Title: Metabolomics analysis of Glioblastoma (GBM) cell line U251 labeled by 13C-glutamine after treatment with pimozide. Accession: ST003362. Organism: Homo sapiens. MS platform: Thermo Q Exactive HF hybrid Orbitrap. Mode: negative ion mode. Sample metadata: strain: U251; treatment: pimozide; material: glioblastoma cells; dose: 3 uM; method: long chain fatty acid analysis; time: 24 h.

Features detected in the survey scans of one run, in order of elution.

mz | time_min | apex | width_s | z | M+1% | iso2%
360.276 | 11.51 | 8.4e4 | 2 | - | - | -
313.238 | 11.52 | 8.2e4 | 3 | - | - | -
549.366 | 11.52 | 2.1e5 | 3 | 1 | 32 | -
634.373 | 11.52 | 1.7e5 | 3 | 1 | 40 | -
554.380 | 11.52 | 2.6e5 | 3 | - | - | -
264.161 | 11.52 | 1.1e5 | 3 | - | - | -
492.310 | 11.52 | 7.7e4 | 2 | - | - | -
492.344 | 11.53 | 1.7e5 | 3 | - | - | -
596.299 | 11.53 | 2.4e5 | 4 | - | - | -
650.408 | 11.54 | 1.9e5 | 3 | - | - | -
610.312 | 11.54 | 1.8e5 | 3 | 1 | 36 | -
628.239 | 11.54 | 1.4e5 | 3 | 1 | 36 | -
542.291 | 11.54 | 8.9e4 | 4 | - | - | -
191.181 | 11.54 | 1.3e5 | 3 | - | - | -
493.352 | 11.54 | 8.3e4 | 2 | - | - | -
351.181 | 11.56 | 1.0e5 | 3 | - | - | -
636.390 | 11.56 | 2.0e5 | 3 | 1 | 40 | -
354.266 | 11.56 | 9.5e4 | 3 | - | - | -
606.378 | 11.57 | 3.4e5 | 3 | - | - | -
402.268 | 11.57 | 9.4e4 | 3 | - | - | -
619.022 | 11.57 | 7.8e4 | 1 | - | - | -
267.009 | 11.57 | 9.4e4 | 17 | - | - | -
342.265 | 11.57 | 8.3e4 | 3 | - | - | -
386.140 | 11.57 | 2.0e5 | 3 | - | - | -
592.363 | 11.57 | 5.1e5 | 3 | 1 | 36 | -
540.368 | 11.58 | 2.5e5 | 3 | 1 | 27 | -
607.381 | 11.58 | 1.1e5 | 3 | - | - | -
402.135 | 11.58 | 1.1e5 | 2 | - | - | -
664.422 | 11.58 | 9.3e4 | 2 | - | - | -
688.295 | 11.58 | 9.3e4 | 2 | - | - | -
257.176 | 11.59 | 1.6e5 | 4 | - | - | -
613.364 | 11.59 | 1.7e5 | 3 | - | - | -
533.285 | 11.59 | 1.4e5 | 6 | 1 | 45 | -
237.186 | 11.59 | 1.3e5 | 3 | - | - | -
698.368 | 11.59 | 1.1e5 | 2 | 1 | 43 | -
345.178 | 11.59 | 8.8e4 | 3 | - | - | -
594.377 | 11.59 | 2.9e5 | 4 | 1 | 33 | -
383.292 | 11.59 | 1.0e5 | 3 | - | - | -
491.338 | 11.60 | 9.0e4 | 3 | - | - | -
569.022 | 11.60 | 7.6e4 | 2 | - | - | -
389.179 | 11.60 | 1.6e5 | 1 | - | - | -
505.354 | 11.60 | 1.3e5 | 4 | - | - | -
355.286 | 11.60 | 8.0e4 | 3 | - | - | -
349.124 | 11.60 | 2.4e5 | 3 | 1 | 30 | -
388.156 | 11.60 | 8.0e4 | 2 | - | - | -
544.304 | 11.61 | 7.9e4 | 3 | - | - | -
530.284 | 11.61 | 1.5e5 | 2 | - | - | -
562.225 | 11.61 | 1.3e5 | 3 | - | - | -
712.423 | 11.61 | 1.2e5 | 2 | 1 | 41 | -
583.200 | 11.61 | 1.4e5 | 5 | 1 | 37 | -
772.508 | 11.61 | 1.0e5 | 3 | 1 | 47 | -
223.001 | 11.61 | 8.7e4 | 35 | - | - | -
619.290 | 11.62 | 2.3e5 | 15 | - | - | -
309.244 | 11.62 | 8.7e4 | 3 | - | - | -
505.313 | 11.62 | 1.1e5 | 3 | - | - | -
283.228 | 11.62 | 1.1e5 | 5 | - | - | -
455.013 | 11.62 | 8.6e4 | 3 | - | - | -
722.235 | 11.62 | 2.9e5 | 14 | - | - | -
574.306 | 11.62 | 1.6e5 | 5 | - | - | -
505.112 | 11.62 | 1.5e5 | 3 | - | - | -
566.339 | 11.63 | 1.6e5 | 1 | - | - | -
293.212 | 11.63 | 1.4e5 | 6 | - | - | -
492.274 | 11.63 | 1.6e5 | 6 | - | - | -
620.296 | 11.63 | 1.1e5 | 10 | - | - | -
594.282 | 11.63 | 8.1e4 | 4 | - | - | -
274.145 | 11.64 | 2.5e5 | 3 | 1 | 18 | -
227.144 | 11.64 | 2.2e5 | 3 | - | - | -
366.266 | 11.65 | 1.2e5 | 3 | - | - | -
723.237 | 11.65 | 1.1e5 | 14 | - | - | -
213.186 | 11.65 | 5.6e5 | 9 | 1 | 14 | -
411.360 | 11.65 | 2.8e5 | 3 | 1 | 30 | -
662.408 | 11.65 | 1.2e5 | 3 | - | - | -
680.417 | 11.66 | 9.3e4 | 14 | - | - | -
311.223 | 11.67 | 9.2e4 | 3 | - | - | -
364.242 | 11.68 | 7.8e4 | 3 | - | - | -
589.364 | 11.68 | 8.9e4 | 3 | - | - | -
326.270 | 11.68 | 4.8e5 | 3 | 1 | 20 | -
516.310 | 11.68 | 3.9e5 | 3 | 1 | 28 | -
389.266 | 11.68 | 2.4e5 | 3 | - | - | -
369.277 | 11.68 | 1.6e5 | 3 | 1 | 15 | -
553.348 | 11.68 | 1.2e5 | 2 | - | - | -
569.171 | 11.68 | 1.0e5 | 3 | - | - | -
305.176 | 11.68 | 7.7e4 | 6 | - | - | -
534.329 | 11.69 | 1.7e5 | 3 | 1 | 27 | -
527.299 | 11.69 | 1.0e5 | 3 | - | - | -
609.259 | 11.69 | 1.5e5 | 3 | 1 | 42 | -
542.326 | 11.69 | 1.2e5 | 3 | - | - | -
554.321 | 11.70 | 1.0e5 | 2 | - | - | -
491.322 | 11.70 | 1.3e5 | 3 | - | - | -
255.124 | 11.70 | 1.3e5 | 3 | - | - | -
313.238 | 11.70 | 4.4e5 | 3 | - | - | -
689.294 | 11.70 | 3.8e5 | 14 | 1 | 38 | -
310.239 | 11.70 | 1.8e5 | 3 | 1 | 21 | -
227.129 | 11.70 | 1.5e5 | 4 | - | - | -
703.310 | 11.71 | 4.7e5 | 13 | - | - | -
638.370 | 11.71 | 9.9e4 | 8 | - | - | -
637.301 | 11.71 | 8.9e4 | 11 | 1 | 44 | -
611.406 | 11.71 | 8.9e4 | 3 | - | - | -
692.417 | 11.71 | 8.0e4 | 3 | 1 | 32 | -
314.242 | 11.71 | 1.0e5 | 3 | - | - | -
